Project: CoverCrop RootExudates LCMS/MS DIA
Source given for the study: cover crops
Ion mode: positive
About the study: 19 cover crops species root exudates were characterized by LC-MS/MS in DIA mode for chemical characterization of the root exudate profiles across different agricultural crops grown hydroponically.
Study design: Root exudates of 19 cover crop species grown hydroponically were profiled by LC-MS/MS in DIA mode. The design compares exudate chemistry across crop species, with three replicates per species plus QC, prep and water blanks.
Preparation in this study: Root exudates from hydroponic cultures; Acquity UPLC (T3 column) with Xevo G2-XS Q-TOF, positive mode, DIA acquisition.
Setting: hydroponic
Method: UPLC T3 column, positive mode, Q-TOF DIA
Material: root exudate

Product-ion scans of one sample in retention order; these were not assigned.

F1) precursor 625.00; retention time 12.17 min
448.2101 5
522.5970 100
523.6003 38
524.6036 6
583.3906 15
583.8930 9
584.3892 6
606.3940 14
606.8956 8

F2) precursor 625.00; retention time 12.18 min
201.0467 4
279.0939 4
448.2110 6
522.5974 100
523.6010 38
524.6043 7
543.3861 4
583.3911 18
583.8934 11
584.3869 10
584.8866 5
606.3944 25
606.8959 16
607.3966 6

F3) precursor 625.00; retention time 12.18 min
133.0867 5
201.0467 5
279.0938 5
448.2107 8
522.5967 100
523.6006 38
524.6037 7
543.3869 4
583.3914 22
583.8925 12
584.3848 18
584.8843 10
587.4113 5
606.3941 42
606.8956 27
607.3979 10
614.3797 4

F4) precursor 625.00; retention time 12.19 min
133.0863 6
201.0466 6
279.0937 6
312.3257 6
448.2105 10
522.5972 100
523.6010 37
524.6042 6
543.3873 4
546.3542 5
562.3718 6
583.3913 26
583.8943 16
584.3837 35
584.8844 19
585.3860 7
587.4137 5
606.3946 65
606.8961 40
607.3976 16
607.8998 4
614.3809 7

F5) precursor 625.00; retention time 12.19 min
89.0601 5
133.0866 7
177.1122 4
201.0468 9
256.2642 6
279.0934 9
312.3260 14
448.2101 12
522.5970 100
523.6009 38
524.6048 6
546.3553 6
562.3684 13
562.8696 8
583.3911 29
583.8932 19
584.3828 60
584.8836 35
585.3849 12
587.4124 5
592.3693 5
606.3944 84
606.8960 53
607.3978 20
607.8994 5
614.3796 9
614.8825 5

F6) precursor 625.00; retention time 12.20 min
89.0601 5
100.0760 5
133.0865 9
177.1128 5
201.0467 12
256.2636 9
279.0938 12
312.3265 26
313.3270 5
439.3176 10
448.2101 17
522.5971 100
523.6003 37
524.6047 6
540.3556 5
546.3547 9
546.8578 5
548.3919 6
562.3681 31
562.8702 18
563.3715 8
582.3846 5
583.3917 39
583.8933 24
584.3820 98
584.8834 59
585.3846 20
585.8851 5
592.3687 8
592.8704 5
606.3940 96
606.8962 63
607.3975 23
607.8989 6
614.3798 10
614.8829 6

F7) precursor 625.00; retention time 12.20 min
89.0600 5
100.0763 5
133.0863 8
177.1123 4
201.0466 11
256.2636 9
279.0936 10
312.3260 27
313.3276 6
439.3179 17
440.3219 5
448.2104 15
522.5970 73
523.6003 26
524.6049 4
540.3547 9
540.8553 5
546.3553 8
546.8572 5
548.3916 6
562.3676 46
562.8698 28
563.3708 10
583.3912 32
583.8921 19
584.3818 100
584.8829 60
585.3842 22
585.8861 5
592.3683 8
592.8716 5
606.3942 68
606.8963 44
607.3967 16
614.3797 7
614.8842 4

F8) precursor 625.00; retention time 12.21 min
89.0601 5
100.0761 5
133.0867 8
177.1124 4
201.0470 11
256.2634 9
279.0938 12
312.3263 28
313.3285 6
399.3175 5
439.3183 28
440.3211 7
448.2107 16
461.3001 6
522.5972 57
523.6006 22
540.3539 15
540.8575 9
546.3557 8
546.8564 4
548.3901 5
562.3682 62
562.8697 37
563.3716 14
583.3910 29
583.8926 17
584.3826 100
584.8832 57
585.3854 21
585.8872 6
592.3702 9
592.8704 4
606.3946 43
606.8954 27
607.3977 10
614.3804 4

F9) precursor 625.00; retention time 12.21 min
89.0600 6
100.0760 6
133.0867 10
201.0468 12
256.2634 8
279.0936 12
312.3260 30
313.3284 6
399.3221 6
439.3181 43
440.3210 12
448.2101 18
461.2997 8
518.3436 5
522.5970 59
523.6009 22
540.3548 35
540.8567 19
541.3577 6
546.3555 10
546.8557 5
562.3678 98
562.8694 58
563.3704 21
570.3550 6
582.3851 5
583.3909 33
583.8934 19
584.3818 100
584.8832 61
585.3847 22
585.8859 6
592.3681 8
606.3942 31
606.8949 18
607.3987 8

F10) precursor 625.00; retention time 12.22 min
89.0600 5
100.0757 6
133.0871 9
201.0466 11
242.2475 12
256.2642 6
279.0939 12
312.3264 24
324.3257 7
399.3209 5
439.3178 47
440.3214 12
448.2100 18
461.2988 10
518.3417 9
518.8435 5
522.5969 45
523.6003 16
540.3543 47
540.8564 27
541.3577 10
546.3541 9
546.8575 5
562.3678 100
562.8698 58
563.3701 21
570.3546 6
582.3847 6
583.3917 28
583.8926 17
584.3821 69
584.8831 39
585.3849 14
592.3699 6
606.3936 13
606.8947 8

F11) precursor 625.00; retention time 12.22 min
89.0600 5
100.0760 7
133.0870 9
177.1128 6
201.0470 15
242.2478 25
279.0935 15
312.3258 19
324.3260 15
399.3185 7
439.3178 49
440.3206 13
443.3342 5
448.2104 19
461.2990 9
518.3419 19
518.8441 10
522.5969 42
523.5999 16
540.3548 75
540.8570 41
541.3579 13
546.3541 9
546.8563 5
562.3680 100
562.8698 60
563.3721 22
563.8722 5
570.3530 6
582.3838 6
583.3907 26
583.8932 17
584.3822 48
584.8826 26
585.3826 10
606.3936 7

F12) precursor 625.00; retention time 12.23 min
89.0602 6
100.0761 8
133.0870 11
177.1133 6
201.0471 17
242.2482 47
243.2515 7
279.0938 17
304.2065 6
312.3266 16
324.3260 30
325.3293 7
399.3163 8
439.3186 44
440.3226 13
443.3344 6
448.2112 21
461.3002 9
518.3422 36
518.8438 19
519.3448 7
522.5977 45
523.6016 16
540.3548 100
540.8568 57
541.3583 19
546.3552 10
562.3682 92
562.8702 52
563.3717 19
583.3920 31
583.8935 19
584.3834 32
584.8840 18
585.3845 7
613.3431 6

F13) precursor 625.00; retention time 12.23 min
89.0601 6
100.0761 8
124.0867 7
133.0868 10
201.0466 18
242.2481 61
243.2512 9
279.0934 18
304.2061 6
312.3275 9
324.3264 38
325.3300 8
399.3165 6
439.3176 26
440.3210 7
443.3345 6
448.2106 22
496.3282 9
518.3417 54
518.8430 28
519.3445 10
522.5966 39
523.5999 12
540.3546 100
540.8564 59
541.3574 18
546.3547 10
562.3677 61
562.8693 35
563.3724 14
582.3832 7
583.3913 28
583.8929 15
584.3851 16
584.8841 8
613.3412 6

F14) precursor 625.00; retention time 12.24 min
89.0600 6
100.0759 10
124.0868 7
133.0866 11
201.0464 18
242.2480 69
243.2510 11
279.0932 19
292.1159 6
304.2069 7
324.3261 46
325.3290 11
439.3176 15
443.3331 6
448.2105 23
487.3603 6
496.3285 20
496.8305 10
518.3421 79
518.8429 43
519.3463 14
522.5973 38
523.6006 13
540.3544 100
540.8563 57
541.3578 19
541.8600 6
546.3544 9
562.3680 38
562.8692 21
563.3716 10
582.3820 7
583.3910 26
583.8933 15
584.3870 11
613.3418 7

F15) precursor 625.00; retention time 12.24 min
89.0599 7
100.0758 10
124.0868 7
133.0861 11
177.1133 7
201.0466 22
242.2480 68
243.2511 11
279.0937 21
292.1164 7
304.2054 8
324.3257 45
325.3298 11
439.3174 8
443.3344 8
448.2102 25
496.3281 33
496.8305 19
497.3336 6
518.3420 100
518.8432 54
519.3447 18
522.5964 37
523.6009 13
540.3546 86
540.8560 46
541.3578 15
546.3539 10
548.6114 7
562.3688 22
562.8703 13
582.3813 7
583.3918 27
583.8928 17
584.3889 8
613.3398 9

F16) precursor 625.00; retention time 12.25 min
89.0600 7
100.0763 11
124.0866 8
133.0870 12
201.0465 23
242.2482 48
243.2519 7
279.0934 24
304.2059 9
324.3262 33
325.3296 6
443.3338 8
448.2100 24
457.3512 6
474.3172 9
496.3288 49
496.8302 28
497.3322 9
518.3420 100
518.8431 53
519.3446 18
522.5969 35
523.6006 12
540.3544 52
540.8565 31
541.3576 10
546.3542 8
548.6121 10
562.3686 11
569.3145 6
582.3816 8
583.3909 25
583.8934 13
584.3920 7
584.5920 7
613.3418 9

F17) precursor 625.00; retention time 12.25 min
89.0601 8
100.0756 11
124.0866 10
133.0863 12
201.0464 25
242.2482 33
279.0933 26
304.2063 9
324.3264 21
443.3340 9
448.2106 29
457.3509 7
474.3163 19
474.8171 9
496.3287 82
496.8313 38
497.3325 13
518.3417 100
518.8434 54
519.3443 17
522.5972 38
523.6006 13
529.4056 7
540.3544 36
540.8552 20
546.3556 8
548.6127 15
569.3155 9
582.3837 10
583.3911 27
583.8925 15
584.3930 7
584.5915 8
613.3419 10

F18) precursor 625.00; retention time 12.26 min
100.0759 13
124.0870 12
133.0873 13
177.1133 8
201.0464 31
242.2493 17
279.0938 33
286.1596 8
304.2053 11
324.3256 12
358.3470 9
443.3348 13
448.2102 29
457.3492 9
474.3152 33
474.8177 17
487.3597 8
496.3288 100
496.8307 52
497.3331 17
518.3418 79
518.8424 43
519.3466 15
522.5975 39
523.6014 14
529.4089 8
540.3537 19
540.8550 11
548.6134 17
582.3833 10
583.3927 25
583.8927 14
584.5906 8
613.3411 11

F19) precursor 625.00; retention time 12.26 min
89.0609 9
100.0761 16
124.0865 14
133.0866 14
201.0467 37
207.0324 8
279.0933 37
286.1591 9
304.2057 13
306.2215 8
358.3457 8
443.3344 13
448.2099 30
457.3489 10
474.3157 47
474.8179 24
475.3200 9
487.3598 9
496.3292 100
496.8309 51
497.3325 16
518.3420 55
518.8433 27
519.3449 11
522.5969 41
523.5996 14
529.4068 8
540.3564 10
546.3557 8
548.6122 19
569.3127 10
582.3834 12
583.3916 25
583.8919 13
584.5897 10
613.3408 10

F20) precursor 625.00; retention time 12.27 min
100.0765 22
124.0868 16
133.0858 17
201.0465 42
279.0937 44
286.1596 11
290.1906 11
304.2056 19
306.2214 12
443.3336 16
448.2104 36
452.3018 15
457.3487 13
474.3158 79
474.8179 37
475.3193 12
487.3572 11
496.3285 100
496.8301 50
497.3314 17
518.3414 34
518.8430 20
522.5968 47
523.6003 16
536.6113 11
548.6130 26
562.4056 27
563.4091 11
569.3152 12
582.3801 13
583.3895 27
583.8921 16
584.5886 13
613.3408 13

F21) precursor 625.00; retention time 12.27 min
100.0767 29
124.0868 23
133.0861 22
201.0466 59
279.0936 68
290.1916 18
304.2064 20
306.2221 18
320.2372 13
358.3459 15
399.3105 14
443.3344 22
448.2105 41
452.3023 30
452.8033 14
457.3497 16
474.3154 100
474.8174 52
475.3193 16
487.3599 16
496.3287 93
496.8310 45
497.3331 16
518.3433 23
522.5976 54
523.5999 20
536.6144 17
548.6131 33
562.4067 64
563.4100 21
569.3168 14
582.3827 17
583.3914 29
583.8926 15
584.5912 17

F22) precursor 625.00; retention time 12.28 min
100.0761 29
124.0867 21
133.0866 20
201.0465 55
279.0939 62
290.1908 19
304.2068 23
306.2221 16
358.3464 15
399.3073 12
443.3341 18
448.2101 36
452.3035 40
452.8039 16
457.3470 14
474.3160 91
474.8180 42
475.3193 15
487.3626 16
496.3287 49
496.8299 24
522.5981 51
523.6020 15
536.6125 26
548.6135 33
549.6147 14
562.4075 100
563.4099 33
582.3825 14
583.3917 29
583.8928 17
584.5895 20
612.4097 14

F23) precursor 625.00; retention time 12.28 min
100.0761 21
124.0869 17
133.0863 13
201.0467 51
279.0939 50
290.1900 15
301.0757 12
304.2067 16
306.2214 11
320.2373 11
358.3480 13
443.3336 16
448.2108 24
452.3039 34
452.8054 15
457.3503 10
474.3162 49
474.8174 26
487.3611 13
496.3279 19
522.5977 37
523.6011 14
536.6135 31
537.6166 12
548.6133 24
562.4075 100
563.4112 35
575.4140 10
582.3817 11
583.3895 18
583.8916 10
584.5902 13
612.4111 11

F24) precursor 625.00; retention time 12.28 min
100.0764 19
124.0874 16
133.0869 13
201.0467 41
279.0943 42
290.1908 15
301.0765 9
304.2069 15
306.2221 10
320.2365 10
358.3459 11
399.3097 10
413.3251 9
443.3349 15
448.2117 20
452.3027 32
452.8030 16
457.3504 10
471.2374 9
474.3157 32
474.8184 14
487.3599 12
496.3296 9
522.5971 34
523.6013 11
536.6128 37
537.6174 15
548.6129 23
562.4073 100
563.4099 35
582.3815 10
583.3912 15
584.5901 13
599.4487 9
612.4109 12

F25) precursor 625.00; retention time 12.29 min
100.0762 24
124.0871 17
133.0864 16
201.0467 52
279.0938 53
290.1898 19
292.1151 10
301.0760 11
304.2064 16
306.2201 11
358.3452 13
369.2975 11
399.3090 10
413.3215 10
443.3353 19
448.2111 22
452.3021 31
452.8026 12
457.3487 12
474.3155 21
485.3804 10
487.3624 13
522.5972 39
523.6011 12
536.6129 52
537.6157 19
548.6121 26
562.4077 100
563.4098 32
583.3906 19
583.8928 11
584.5901 12
608.4604 12
612.4114 15
612.9133 10

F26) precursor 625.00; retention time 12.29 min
100.0760 34
124.0874 27
133.0869 23
201.0469 87
279.0939 86
290.1914 25
292.1162 16
301.0761 18
304.2072 24
306.2224 16
320.2376 16
358.3474 18
369.2967 17
399.3073 17
430.2920 16
443.3350 27
448.2113 28
452.3043 34
452.8047 16
457.3502 20
471.2368 17
485.3808 16
487.3600 19
522.5980 48
523.5991 16
536.6125 74
537.6172 26
548.6124 33
562.4071 100
563.4106 37
583.3917 24
584.5904 15
608.4609 26
612.4109 31
612.9149 18

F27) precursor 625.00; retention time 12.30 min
100.0760 44
124.0872 33
133.0863 27
201.0469 100
279.0944 100
280.0967 18
290.1905 28
292.1166 23
304.2065 25
306.2230 20
320.2390 18
358.3470 23
369.2975 19
399.3098 18
443.3346 31
448.2114 29
452.3021 27
457.3473 22
471.2385 25
485.3800 19
487.3578 27
522.5975 56
523.6020 21
536.6122 89
537.6168 32
548.6135 35
550.4088 20
562.4072 76
563.4096 27
575.4117 18
583.3901 22
584.5908 18
608.4617 47
612.4118 47
612.9133 32
613.4148 19

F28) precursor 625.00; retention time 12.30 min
100.0760 41
124.0877 34
133.0868 29
201.0471 88
279.0944 100
286.1613 20
290.1908 24
292.1157 30
301.0774 22
304.2070 28
306.2234 23
320.2368 19
358.3470 19
369.2989 23
399.3094 21
413.3230 19
443.3346 37
448.2096 20
457.3476 25
471.2368 25
485.3803 27
487.3609 24
522.5994 60
523.6019 19
536.6141 83
537.6173 28
548.6147 38
550.4084 28
562.4082 37
583.3895 26
608.4614 72
609.4657 24
612.4133 58
612.9148 39
613.4143 21
619.4066 21

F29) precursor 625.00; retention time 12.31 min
100.0757 38
124.0880 28
133.0869 25
201.0471 90
279.0938 100
280.0972 19
290.1912 16
292.1162 27
301.0766 21
304.2057 22
306.2211 16
320.2367 17
369.2985 22
399.3081 18
443.3343 30
448.2103 17
457.3478 21
471.2375 26
485.3809 20
487.3597 20
522.5970 44
523.6016 19
536.6130 62
537.6174 22
548.6160 26
550.4092 31
551.3577 32
562.4050 16
576.4218 25
583.3928 20
584.5894 18
608.4608 83
609.4627 24
612.4121 61
612.9142 38
613.4149 27

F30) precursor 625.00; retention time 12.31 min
100.0757 37
124.0870 27
133.0859 24
201.0466 76
279.0935 82
290.1905 16
292.1153 24
301.0748 16
304.2064 22
306.2204 16
338.2851 18
369.2993 22
399.3080 17
413.3225 15
443.3348 28
457.3503 19
471.2365 26
485.3810 22
487.3618 18
522.5981 39
523.5996 15
526.4467 17
536.6131 45
537.6166 15
548.6118 20
550.4084 37
551.3593 34
551.4088 14
576.4212 19
583.3875 16
584.5895 19
608.4607 100
609.4637 35
612.4116 66
612.9135 41
613.4146 30

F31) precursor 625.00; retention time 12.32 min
100.0762 29
124.0874 26
133.0870 23
175.0165 15
201.0464 70
279.0941 71
290.1889 13
292.1162 20
301.0758 15
304.2067 22
306.2213 14
320.2392 13
369.2964 19
399.3089 16
413.3220 13
443.3340 23
457.3482 17
471.2359 22
485.3783 19
487.3605 16
522.5981 31
526.4466 15
536.6124 31
548.6128 16
550.4073 26
551.3596 31
551.4086 13
576.4222 19
583.3901 15
584.5901 16
608.4606 100
609.4643 34
612.4114 73
612.9126 43
613.4135 31
619.4026 14

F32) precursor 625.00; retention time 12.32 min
100.0763 33
124.0871 21
133.0867 19
175.0162 13
201.0473 68
279.0939 65
290.1914 13
292.1160 17
301.0772 13
304.2064 19
306.2206 13
369.2977 20
399.3074 15
413.3234 13
443.3342 21
453.3359 14
457.3500 16
471.2365 24
485.3797 18
487.3617 16
522.5970 27
526.4481 13
531.3855 11
536.6118 22
548.6144 12
550.4077 21
551.3600 25
576.4214 16
583.3893 12
584.5895 18
608.4606 100
609.4642 32
612.4122 79
612.9150 52
613.4141 30
619.4001 11

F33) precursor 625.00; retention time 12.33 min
100.0760 32
124.0868 22
133.0869 19
201.0467 68
279.0936 70
280.0981 12
290.1910 13
292.1165 12
301.0761 14
304.2065 23
306.2212 13
322.2536 12
338.2847 14
369.2979 20
399.3079 15
413.3233 14
443.3340 21
453.3345 18
457.3495 16
471.2364 28
485.3777 18
487.3623 16
493.3503 12
522.5963 26
526.4467 12
536.6124 18
550.4075 14
551.3597 17
551.3979 19
576.4218 12
584.5904 21
608.4605 88
609.4646 31
612.4119 100
612.9126 60
613.4141 31

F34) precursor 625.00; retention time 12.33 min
100.0762 28
124.0867 21
133.0862 20
201.0469 63
279.0942 73
280.0979 13
288.1758 11
290.1909 17
301.0758 14
302.1924 11
304.2068 25
306.2217 13
320.2382 11
338.2855 11
369.2980 18
399.3081 13
413.3250 12
443.3344 20
453.3333 20
457.3514 14
471.2362 29
485.3831 19
487.3618 15
522.5975 25
526.4461 11
536.6155 14
551.3887 23
575.4124 11
583.3930 12
584.5908 16
608.4615 70
609.4639 20
612.4133 100
612.9147 71
613.4144 31
617.4640 15

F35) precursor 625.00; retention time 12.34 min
100.0757 21
124.0869 17
133.0865 17
201.0465 45
279.0934 49
290.1919 13
304.2060 18
306.1312 10
306.2222 10
310.3127 10
320.2371 10
369.2982 18
399.3083 11
429.3223 10
443.3340 19
453.3342 13
457.3487 12
471.2374 24
481.3303 15
485.3803 15
487.3596 12
522.5977 19
536.6136 12
551.3920 22
552.4186 10
583.3886 10
584.5900 12
608.4622 46
609.4649 16
612.4119 100
612.9138 67
613.4155 29
617.4587 23

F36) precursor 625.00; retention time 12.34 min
100.0766 21
124.0872 15
133.0872 15
201.0470 47
279.0942 49
288.1759 10
290.1908 13
298.3120 9
302.1921 9
304.2057 18
306.1323 9
306.2212 9
310.3108 20
318.2226 9
320.2363 10
369.2979 16
443.3353 16
453.3353 10
457.3509 11
471.2374 24
481.3297 18
485.3818 13
487.3621 10
522.5991 15
551.3912 13
552.4177 9
561.3840 9
578.4515 9
584.5917 9
608.4612 32
609.4631 10
612.4128 100
612.9143 65
613.4151 26
617.4604 33
618.4623 12

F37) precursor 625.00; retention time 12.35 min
58.0284 13
59.0490 10
89.0604 15
95.0863 9
98.9616 12
100.0763 39
117.0916 12
124.0871 20
133.0873 16
201.0473 41
279.0944 44
290.1918 10
298.3118 11
301.0765 9
304.2075 15
306.2211 8
310.3114 31
318.2241 9
369.3004 15
443.3357 14
457.3524 10
471.2386 17
481.3305 15
485.3817 10
487.3611 8
522.5997 13
573.4361 9
578.4534 9
583.3959 8
584.5950 9
608.4642 20
612.4147 100
612.9152 69
613.4177 29
617.4620 44
618.4647 16

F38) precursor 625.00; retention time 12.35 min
89.0606 8
100.0761 16
124.0870 12
133.0867 13
201.0466 38
279.0935 39
280.0985 7
288.1753 7
290.1909 8
298.3110 10
304.2062 13
310.3106 40
311.3116 9
320.2369 8
369.2989 14
399.3078 8
413.3226 7
429.3216 8
443.3351 13
457.3511 8
471.2361 20
481.3297 12
485.3805 11
487.3610 9
522.5981 11
550.6294 7
573.4347 21
578.4503 14
584.5898 8
608.4610 17
612.4128 100
612.9134 65
613.4164 28
613.9161 8
617.4603 70
618.4647 21

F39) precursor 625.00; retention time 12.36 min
100.0762 14
124.0875 12
133.0864 11
201.0466 31
279.0937 32
290.1913 8
298.3114 12
301.0776 7
304.2061 11
306.2210 7
310.3109 47
311.3128 10
320.2375 8
369.2987 11
443.3354 11
457.3507 8
471.2376 21
481.3292 10
485.3802 10
487.3604 7
504.3673 7
522.5956 8
529.4084 11
550.6293 8
573.4338 32
574.4375 11
578.4498 13
584.5896 8
598.6310 7
608.4612 11
612.4125 100
612.9142 67
613.4166 23
617.4596 78
618.4633 25
619.4606 7

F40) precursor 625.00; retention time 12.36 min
100.0759 13
117.0908 6
124.0875 10
133.0866 10
201.0468 33
279.0940 29
280.0970 6
290.1910 6
298.3108 12
304.2057 10
306.2218 6
310.3110 44
311.3124 9
369.2980 11
429.3226 6
441.3553 6
443.3343 9
471.2364 19
485.3807 11
487.3624 7
522.5983 9
529.4078 19
550.6293 10
573.4337 47
574.4375 12
575.4263 6
578.4495 10
584.5900 8
598.6300 8
608.4642 9
612.4124 100
612.9142 63
613.4158 25
617.4602 80
618.4638 26
619.4608 7
